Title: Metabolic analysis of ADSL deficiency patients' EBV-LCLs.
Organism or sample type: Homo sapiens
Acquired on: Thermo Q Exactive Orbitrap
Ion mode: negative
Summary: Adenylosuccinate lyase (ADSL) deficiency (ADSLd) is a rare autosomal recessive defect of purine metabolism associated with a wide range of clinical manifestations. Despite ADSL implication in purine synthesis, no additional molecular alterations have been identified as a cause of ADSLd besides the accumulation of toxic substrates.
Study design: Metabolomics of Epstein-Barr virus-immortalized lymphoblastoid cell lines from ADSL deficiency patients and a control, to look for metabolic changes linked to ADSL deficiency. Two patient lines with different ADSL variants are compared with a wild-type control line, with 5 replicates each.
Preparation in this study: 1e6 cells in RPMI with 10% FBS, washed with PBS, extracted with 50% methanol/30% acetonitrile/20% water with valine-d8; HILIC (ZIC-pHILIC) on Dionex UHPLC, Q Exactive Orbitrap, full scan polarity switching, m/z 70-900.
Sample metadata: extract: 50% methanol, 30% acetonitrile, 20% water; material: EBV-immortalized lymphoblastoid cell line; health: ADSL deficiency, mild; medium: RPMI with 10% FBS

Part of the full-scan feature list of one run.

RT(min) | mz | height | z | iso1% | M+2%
1.64 | 299.114 | 1.0e5 | - | - | -
1.64 | 327.109 | 1.0e5 | - | - | -
1.64 | 261.098 | 1.0e5 | - | - | -
1.64 | 329.125 | 9.6e4 | - | - | -
1.64 | 201.113 | 8.9e4 | - | - | -
1.64 | 198.077 | 8.4e4 | - | - | -
1.64 | 181.087 | 8.1e4 | - | - | -
1.64 | 355.141 | 7.9e4 | - | - | -
1.64 | 213.113 | 7.8e4 | - | - | -
1.64 | 234.098 | 7.7e4 | - | - | -
1.64 | 153.056 | 7.6e4 | - | - | -
1.64 | 315.109 | 7.5e4 | - | - | -
1.64 | 155.035 | 7.3e4 | - | - | -
1.64 | 297.098 | 6.9e4 | - | - | -
1.64 | 123.045 | 6.0e4 | - | - | -
1.64 | 154.051 | 5.7e4 | - | - | -
1.66 | 85.030 | 4.7e5 | - | - | -
1.66 | 156.067 | 4.2e5 | - | - | -
1.66 | 157.051 | 3.4e5 | - | - | -
1.66 | 187.061 | 2.6e5 | - | - | -
1.66 | 215.056 | 2.3e5 | - | - | -
1.66 | 142.051 | 1.9e5 | - | - | -
1.66 | 189.077 | 1.8e5 | - | - | -
1.66 | 207.087 | 1.8e5 | - | - | -
1.66 | 242.104 | 1.7e5 | - | - | -
1.66 | 240.088 | 1.5e5 | - | - | -
1.66 | 99.926 | 1.5e5 | - | - | -
1.66 | 240.124 | 1.2e5 | - | - | -
1.66 | 492.182 | 1.1e5 | - | - | -
1.66 | 188.035 | 1.1e5 | - | - | -
1.66 | 203.056 | 8.9e4 | - | - | -
1.66 | 271.083 | 8.6e4 | - | - | -
1.66 | 245.067 | 8.3e4 | - | - | -
1.66 | 97.030 | 6.7e4 | - | - | -
1.66 | 86.000 | 6.1e4 | - | - | -
1.68 | 140.072 | 5.7e5 | - | - | -
1.68 | 73.030 | 4.9e5 | - | - | -
1.68 | 176.039 | 4.8e5 | - | - | -
1.68 | 143.916 | 4.6e5 | - | - | -
1.68 | 147.030 | 4.0e5 | - | - | -
1.68 | 184.061 | 3.6e5 | - | - | -
1.68 | 193.072 | 2.9e5 | - | - | -
1.68 | 175.061 | 2.8e5 | - | - | -
1.68 | 161.046 | 2.5e5 | - | - | -
1.68 | 247.082 | 2.0e5 | - | - | -
1.68 | 310.130 | 1.5e5 | - | - | -
1.68 | 186.077 | 1.0e5 | - | - | -
1.68 | 544.351 | 9.7e4 | - | - | -
1.68 | 202.072 | 7.1e4 | - | - | -
1.68 | 120.046 | 6.8e4 | - | - | -
1.68 | 282.099 | 6.4e4 | - | - | -
1.70 | 90.971 | 5.3e5 | - | - | -
1.70 | 99.056 | 2.3e5 | - | - | -
1.70 | 191.083 | 1.1e5 | - | - | -
1.70 | 201.088 | 8.6e4 | - | - | -
1.70 | 126.056 | 7.3e4 | - | - | -
1.70 | 216.088 | 6.6e4 | - | - | -
1.70 | 172.062 | 6.3e4 | - | - | -
1.72 | 125.900 | 2.8e5 | - | - | -
1.72 | 244.119 | 2.7e5 | - | - | -
1.72 | 123.057 | 1.3e5 | - | - | -
1.72 | 94.993 | 1.1e5 | - | - | -
1.72 | 111.009 | 6.5e4 | - | - | -
1.72 | 147.066 | 6.3e4 | - | - | -
1.72 | 381.232 | 5.8e4 | - | - | -
1.74 | 164.035 | 2.4e5 | - | - | -
1.74 | 93.019 | 9.6e4 | - | - | -
1.74 | 220.083 | 8.7e4 | - | - | -
1.74 | 83.036 | 5.6e4 | - | - | -
1.77 | 165.019 | 6.1e5 | 1 | 9 | -
1.77 | 179.056 | 9.9e4 | - | - | -
1.77 | 174.077 | 7.7e4 | - | - | -
1.77 | 377.254 | 5.6e4 | - | - | -
1.77 | 221.067 | 5.4e4 | - | - | -
1.77 | 309.280 | 5.2e4 | - | - | -
1.79 | 171.848 | 9.9e4 | - | - | -
1.79 | 194.869 | 9.5e4 | - | - | -
1.79 | 281.099 | 7.1e4 | - | - | -
1.79 | 114.936 | 6.3e4 | - | - | -
1.79 | 88.004 | 5.0e4 | - | - | -
1.81 | 137.036 | 1.6e5 | - | - | -
1.81 | 203.834 | 8.0e4 | - | - | -
1.81 | 134.961 | 6.9e4 | - | - | -
1.81 | 205.832 | 6.6e4 | - | - | -
1.81 | 222.915 | 5.9e4 | - | - | -
1.81 | 114.902 | 5.0e4 | - | - | -
1.83 | 156.943 | 1.2e5 | - | - | -
1.83 | 192.034 | 1.1e5 | - | - | -
1.83 | 116.035 | 1.1e5 | - | - | -
1.83 | 84.991 | 7.7e4 | - | - | -
1.83 | 146.046 | 6.4e4 | - | - | -
1.83 | 136.863 | 5.9e4 | - | - | -
1.83 | 214.833 | 5.6e4 | - | - | -
1.83 | 140.986 | 5.2e4 | - | - | -
1.83 | 371.067 | 4.8e4 | - | - | -
1.85 | 170.997 | 5.8e5 | - | - | -
1.85 | 142.917 | 1.8e5 | - | - | -
1.85 | 118.051 | 1.1e5 | - | - | -
1.85 | 180.813 | 1.0e5 | - | - | -
1.85 | 159.103 | 6.2e4 | - | - | -
1.85 | 224.763 | 4.8e4 | - | - | -
1.87 | 190.072 | 1.2e5 | - | - | -
1.87 | 222.765 | 7.7e4 | - | - | -
1.89 | 103.015 | 6.0e4 | - | - | -
1.89 | 251.148 | 4.8e4 | - | - | -
1.91 | 480.310 | 5.3e4 | - | - | -
1.91 | 172.992 | 5.0e4 | - | - | -
1.91 | 136.040 | 4.8e4 | - | - | -
1.93 | 456.170 | 7.6e4 | - | - | -
1.93 | 454.172 | 7.0e4 | - | - | -
1.95 | 242.176 | 8.2e4 | - | - | -
1.97 | 120.067 | 5.8e4 | - | - | -
1.97 | 834.587 | 5.3e4 | - | - | -
1.99 | 219.208 | 6.9e4 | - | - | -
1.99 | 76.988 | 5.5e4 | - | - | -
2.01 | 108.022 | 8.8e4 | - | - | -
2.04 | 98.949 | 1.0e5 | - | - | -
2.04 | 139.007 | 5.6e4 | - | - | -
2.06 | 188.986 | 7.4e4 | - | - | -
2.06 | 208.098 | 6.8e4 | - | - | -
2.08 | 102.020 | 6.2e4 | - | - | -
2.10 | 103.999 | 6.6e5 | - | - | -
2.10 | 104.987 | 7.0e4 | - | - | -
2.10 | 201.113 | 5.9e4 | - | - | -
2.12 | 108.996 | 5.3e5 | - | - | -
2.12 | 221.082 | 5.8e4 | - | - | -
2.14 | 116.960 | 7.7e4 | - | - | -
2.16 | 202.109 | 3.4e5 | - | - | -
2.16 | 114.936 | 1.4e5 | - | - | -
2.16 | 283.119 | 5.9e4 | - | - | -
2.18 | 75.002 | 4.0e5 | - | - | -
2.18 | 137.024 | 9.3e4 | - | - | -
2.18 | 236.093 | 6.8e4 | - | - | -
2.18 | 267.160 | 5.9e4 | - | - | -
2.20 | 94.030 | 7.9e4 | - | - | -
2.20 | 219.143 | 7.7e4 | - | - | -
2.20 | 163.113 | 6.8e4 | - | - | -
2.20 | 244.171 | 6.6e4 | - | - | -
2.22 | 196.867 | 3.1e5 | - | - | -
2.22 | 171.012 | 2.3e5 | - | - | -
2.22 | 134.865 | 1.6e5 | - | - | -
2.22 | 109.041 | 1.3e5 | - | - | -
2.22 | 124.002 | 1.2e5 | - | - | -
2.22 | 136.048 | 1.1e5 | - | - | -
2.22 | 207.830 | 1.0e5 | - | - | -
2.22 | 305.176 | 9.9e4 | - | - | -
2.22 | 139.023 | 9.5e4 | - | - | -
2.22 | 109.030 | 8.9e4 | - | - | -
2.22 | 136.863 | 8.7e4 | - | - | -
2.22 | 154.051 | 8.6e4 | - | - | -
2.22 | 258.783 | 8.0e4 | 3 | 39 | -
2.22 | 303.233 | 6.8e4 | - | - | -
2.22 | 225.796 | 6.5e4 | - | - | -
2.22 | 163.076 | 6.4e4 | - | - | -
2.22 | 141.011 | 6.1e4 | - | - | -
2.22 | 226.109 | 6.1e4 | - | - | -
2.22 | 768.555 | 5.9e4 | - | - | -
2.24 | 219.186 | 1.4e5 | - | - | -
2.24 | 141.056 | 9.1e4 | - | - | -
2.24 | 92.026 | 8.1e4 | - | - | -
2.24 | 295.228 | 6.6e4 | - | - | -
2.27 | 75.016 | 6.3e5 | - | - | -
2.27 | 105.936 | 5.8e5 | - | - | -
2.27 | 75.002 | 5.2e5 | - | - | -
2.27 | 107.934 | 2.7e5 | - | - | -
2.27 | 244.906 | 1.2e5 | - | - | -
2.27 | 219.209 | 7.8e4 | - | - | -
2.27 | 217.083 | 7.2e4 | - | - | -
2.27 | 272.922 | 6.8e4 | - | - | -
2.27 | 223.798 | 6.6e4 | - | - | -
2.27 | 114.902 | 5.9e4 | - | - | -
2.27 | 169.051 | 5.5e4 | - | - | -
2.29 | 192.067 | 3.0e5 | - | - | -
2.29 | 205.832 | 2.1e5 | - | - | -
2.29 | 232.925 | 1.6e5 | - | - | -
2.29 | 176.039 | 1.6e5 | - | - | -
2.29 | 188.035 | 1.3e5 | - | - | -
2.29 | 231.087 | 1.3e5 | - | - | -
2.29 | 353.049 | 1.3e5 | - | - | -
2.29 | 233.103 | 1.1e5 | - | - | -
2.29 | 221.150 | 9.1e4 | - | - | -
2.29 | 219.107 | 9.1e4 | - | - | -
2.29 | 167.035 | 8.0e4 | - | - | -
2.29 | 245.067 | 6.2e4 | - | - | -
2.29 | 249.782 | 6.0e4 | - | - | -
2.31 | 334.897 | 2.9e5 | - | - | -
2.31 | 125.900 | 2.8e5 | - | - | -
2.31 | 122.968 | 2.6e5 | - | - | -
2.31 | 178.051 | 2.5e5 | - | - | -
2.31 | 294.904 | 2.5e5 | - | - | -
2.31 | 78.919 | 2.1e5 | - | - | -
2.31 | 154.947 | 1.9e5 | - | - | -
2.31 | 203.834 | 1.4e5 | - | - | -
2.31 | 186.114 | 1.4e5 | - | - | -
2.31 | 219.167 | 1.3e5 | - | - | -
2.31 | 377.983 | 1.1e5 | - | - | -
2.31 | 185.045 | 1.0e5 | - | - | -
2.31 | 75.018 | 9.6e4 | - | - | -
2.31 | 186.974 | 9.2e4 | - | - | -
2.31 | 214.071 | 8.4e4 | - | - | -
2.31 | 94.029 | 7.7e4 | - | - | -
2.31 | 74.956 | 7.7e4 | - | - | -
2.31 | 371.066 | 6.6e4 | - | - | -
2.31 | 220.767 | 6.3e4 | - | - | -
2.33 | 108.996 | 6.2e5 | - | - | -
2.33 | 400.868 | 1.9e5 | - | - | -
2.33 | 173.957 | 1.8e5 | - | - | -
2.33 | 171.848 | 1.5e5 | - | - | -
2.33 | 71.011 | 1.4e5 | - | - | -
2.33 | 235.954 | 8.9e4 | - | - | -
2.33 | 104.987 | 7.6e4 | - | - | -
2.35 | 94.038 | 3.3e5 | - | - | -
2.35 | 115.001 | 1.5e5 | - | - | -
2.35 | 312.915 | 1.3e5 | - | - | -
2.35 | 174.955 | 1.1e5 | - | - | -
2.35 | 268.925 | 9.1e4 | - | - | -
2.35 | 123.045 | 7.2e4 | - | - | -
2.35 | 254.882 | 6.3e4 | - | - | -
2.35 | 299.044 | 6.2e4 | - | - | -
2.37 | 228.932 | 5.9e5 | - | - | -
2.37 | 206.950 | 1.6e5 | - | - | -
2.37 | 93.019 | 1.0e5 | - | - | -
2.37 | 88.049 | 9.8e4 | - | - | -
2.37 | 310.878 | 5.9e4 | - | - | -
2.39 | 75.015 | 3.5e5 | - | - | -
2.39 | 75.012 | 2.8e5 | - | - | -
2.39 | 75.026 | 1.4e5 | - | - | -
2.39 | 312.012 | 1.0e5 | - | - | -
2.41 | 188.939 | 3.1e5 | - | - | -
2.41 | 166.957 | 2.8e5 | - | - | -
2.41 | 125.900 | 2.3e5 | - | - | -
2.41 | 219.164 | 1.5e5 | - | - | -
2.41 | 140.978 | 1.3e5 | - | - | -
2.41 | 195.906 | 1.1e5 | - | - | -
2.41 | 146.966 | 6.9e4 | - | - | -
2.43 | 73.030 | 5.2e5 | - | - | -
2.45 | 135.971 | 1.2e5 | - | - | -
2.45 | 268.740 | 7.7e4 | - | - | -
2.45 | 139.976 | 6.8e4 | - | - | -
2.45 | 97.041 | 6.6e4 | - | - | -
2.45 | 166.022 | 5.1e4 | - | - | -
2.47 | 184.968 | 3.2e5 | - | - | -
2.47 | 117.929 | 1.1e5 | - | - | -
2.47 | 264.161 | 1.1e5 | - | - | -
2.47 | 444.199 | 1.0e5 | - | - | -
2.47 | 118.005 | 8.6e4 | - | - | -
2.47 | 162.903 | 8.1e4 | - | - | -
2.47 | 795.560 | 7.8e4 | - | - | -
2.47 | 227.129 | 7.3e4 | - | - | -
2.47 | 88.004 | 6.3e4 | - | - | -
2.47 | 123.009 | 5.3e4 | - | - | -
2.47 | 272.884 | 4.8e4 | - | - | -
2.49 | 763.563 | 1.9e5 | 1 | 52 | -
2.49 | 250.037 | 1.5e5 | - | - | -
2.49 | 72.009 | 8.8e4 | - | - | -
2.49 | 235.121 | 7.1e4 | - | - | -
2.49 | 163.113 | 6.2e4 | - | - | -
2.49 | 183.139 | 6.0e4 | - | - | -
2.49 | 295.228 | 5.5e4 | - | - | -
2.52 | 199.007 | 3.3e5 | - | - | -
2.52 | 177.092 | 1.5e5 | - | - | -
2.52 | 110.000 | 1.5e5 | - | - | -
2.52 | 204.913 | 8.9e4 | - | - | -
2.52 | 860.611 | 7.6e4 | 1 | 35 | -
2.52 | 266.741 | 7.0e4 | - | - | -
2.52 | 788.545 | 6.7e4 | - | - | -
2.54 | 129.019 | 5.9e5 | - | - | -
2.54 | 116.935 | 5.6e5 | - | - | -
2.54 | 141.067 | 5.4e5 | - | - | -
2.54 | 238.109 | 5.0e5 | 1 | 10 | -
2.54 | 132.929 | 4.8e5 | - | - | -
2.54 | 212.835 | 4.7e5 | - | - | -
2.54 | 248.080 | 3.5e5 | 2 | 25 | -
2.54 | 164.083 | 2.1e5 | - | - | -
2.54 | 279.233 | 2.1e5 | - | - | -
2.54 | 242.176 | 1.9e5 | - | - | -
2.54 | 262.145 | 1.8e5 | - | - | -
2.54 | 337.907 | 1.5e5 | - | - | -
2.54 | 193.051 | 1.3e5 | - | - | -
2.54 | 386.183 | 1.2e5 | - | - | -
2.54 | 190.016 | 9.7e4 | - | - | -
2.54 | 330.172 | 9.5e4 | - | - | -
2.54 | 183.103 | 8.8e4 | - | - | -
2.54 | 325.156 | 8.5e4 | - | - | -
2.54 | 258.782 | 7.8e4 | - | - | -
2.54 | 328.156 | 7.5e4 | - | - | -
2.54 | 339.905 | 7.0e4 | - | - | -
2.54 | 198.865 | 5.9e4 | - | - | -
2.54 | 336.147 | 5.7e4 | - | - | -
2.56 | 115.040 | 5.7e5 | - | - | -
2.56 | 480.310 | 5.1e5 | - | - | -
2.56 | 214.833 | 4.9e5 | - | - | -
2.56 | 171.066 | 4.7e5 | - | - | -
2.56 | 241.073 | 4.1e5 | - | - | -
2.56 | 436.284 | 3.2e5 | - | - | -
2.56 | 260.129 | 3.1e5 | 1 | 30 | -
2.56 | 152.072 | 2.9e5 | - | - | -
2.56 | 194.869 | 2.8e5 | - | - | -
2.56 | 584.358 | 2.7e5 | - | - | -
2.56 | 227.093 | 2.5e5 | - | - | -
2.56 | 223.109 | 2.2e5 | - | - | -
2.56 | 216.830 | 1.9e5 | - | - | -
2.56 | 582.342 | 1.9e5 | - | - | -
2.56 | 478.294 | 1.8e5 | - | - | -
2.56 | 110.025 | 1.7e5 | - | - | -
2.56 | 283.119 | 1.7e5 | - | - | -
2.56 | 397.199 | 1.7e5 | - | - | -
2.56 | 183.077 | 1.6e5 | - | - | -
2.56 | 297.135 | 1.5e5 | - | - | -
2.56 | 269.103 | 1.4e5 | - | - | -
2.56 | 225.077 | 1.4e5 | - | - | -
2.56 | 321.107 | 1.3e5 | - | - | -
2.56 | 197.082 | 1.2e5 | - | - | -
2.56 | 149.061 | 1.1e5 | - | - | -
2.56 | 241.108 | 1.1e5 | - | - | -
2.56 | 185.118 | 1.1e5 | - | - | -
2.56 | 152.986 | 1.1e5 | - | - | -
2.56 | 253.109 | 1.1e5 | - | - | -
2.56 | 255.088 | 1.0e5 | - | - | -
2.56 | 281.140 | 9.6e4 | - | - | -
2.56 | 269.140 | 9.6e4 | - | - | -
2.56 | 238.122 | 9.5e4 | - | - | -
2.56 | 153.056 | 9.4e4 | - | - | -
2.56 | 167.071 | 9.2e4 | - | - | -
2.56 | 411.090 | 8.9e4 | - | - | -
2.56 | 253.145 | 8.5e4 | - | - | -
2.56 | 165.056 | 8.4e4 | - | - | -
2.56 | 254.104 | 8.2e4 | - | - | -
2.56 | 201.113 | 7.7e4 | - | - | -
2.56 | 335.151 | 7.7e4 | - | - | -
2.56 | 279.124 | 7.7e4 | - | - | -
2.56 | 181.087 | 7.6e4 | - | - | -
2.56 | 179.071 | 7.6e4 | - | - | -
2.56 | 208.098 | 7.6e4 | - | - | -
2.56 | 151.076 | 7.3e4 | - | - | -
2.56 | 267.160 | 7.0e4 | - | - | -
2.56 | 171.031 | 6.8e4 | - | - | -
2.56 | 209.082 | 6.6e4 | - | - | -
2.56 | 243.124 | 5.7e4 | - | - | -
2.58 | 117.056 | 6.6e5 | - | - | -
2.58 | 87.009 | 5.6e5 | - | - | -
2.58 | 188.093 | 5.5e5 | - | - | -
2.58 | 143.071 | 5.2e5 | 1 | 12 | -
2.58 | 199.061 | 5.1e5 | - | - | -
2.58 | 123.057 | 4.8e5 | - | - | -
2.58 | 187.061 | 4.8e5 | - | - | -
2.58 | 127.040 | 4.1e5 | - | - | -
2.58 | 215.093 | 4.0e5 | - | - | -
2.58 | 143.035 | 4.0e5 | - | - | -
2.58 | 556.326 | 3.9e5 | - | - | -
2.58 | 231.087 | 3.7e5 | - | - | -
2.58 | 213.078 | 3.7e5 | - | - | -
2.58 | 170.082 | 3.6e5 | - | - | -
2.58 | 599.321 | 3.5e5 | - | - | -
2.58 | 226.109 | 3.3e5 | - | - | -
2.58 | 201.077 | 3.2e5 | - | - | -
2.58 | 245.103 | 3.2e5 | - | - | -
2.58 | 145.051 | 3.1e5 | - | - | -
2.58 | 158.082 | 3.1e5 | - | - | -
2.58 | 99.045 | 3.0e5 | - | - | -
2.58 | 233.103 | 3.0e5 | - | - | -
2.58 | 217.072 | 2.6e5 | - | - | -
2.58 | 99.009 | 2.5e5 | - | - | -
2.58 | 243.088 | 2.4e5 | - | - | -
2.58 | 185.046 | 2.3e5 | - | - | -
2.58 | 131.071 | 2.3e5 | - | - | -
2.58 | 155.035 | 2.2e5 | - | - | -
2.58 | 159.066 | 2.1e5 | - | - | -
2.58 | 146.908 | 2.0e5 | - | - | -
2.58 | 203.056 | 2.0e5 | - | - | -
2.58 | 211.061 | 2.0e5 | - | - | -
2.58 | 229.072 | 2.0e5 | - | - | -
2.58 | 131.035 | 1.9e5 | - | - | -
2.58 | 133.087 | 1.8e5 | - | - | -
2.58 | 224.093 | 1.8e5 | - | - | -
2.58 | 159.030 | 1.7e5 | - | - | -
2.58 | 147.066 | 1.7e5 | - | - | -
2.58 | 247.119 | 1.7e5 | - | - | -
2.58 | 169.051 | 1.6e5 | - | - | -
2.58 | 203.093 | 1.6e5 | - | - | -
2.58 | 267.124 | 1.5e5 | - | - | -
2.58 | 111.045 | 1.5e5 | - | - | -
2.58 | 199.098 | 1.4e5 | - | - | -
2.58 | 215.056 | 1.4e5 | - | - | -
2.58 | 229.109 | 1.4e5 | - | - | -
2.58 | 219.088 | 1.3e5 | - | - | -
2.58 | 122.072 | 1.3e5 | - | - | -
2.58 | 125.061 | 1.3e5 | - | - | -
2.58 | 259.083 | 1.3e5 | - | - | -
2.58 | 141.056 | 1.2e5 | - | - | -
2.58 | 299.150 | 1.2e5 | - | - | -
2.58 | 211.098 | 1.2e5 | - | - | -
2.58 | 285.135 | 1.2e5 | - | - | -
2.58 | 257.103 | 1.2e5 | - | - | -
2.58 | 189.077 | 1.2e5 | - | - | -
2.58 | 313.130 | 1.2e5 | - | - | -
2.58 | 271.119 | 1.2e5 | - | - | -
2.58 | 159.103 | 1.1e5 | - | - | -
2.58 | 283.155 | 1.1e5 | - | - | -
2.58 | 181.062 | 1.1e5 | - | - | -
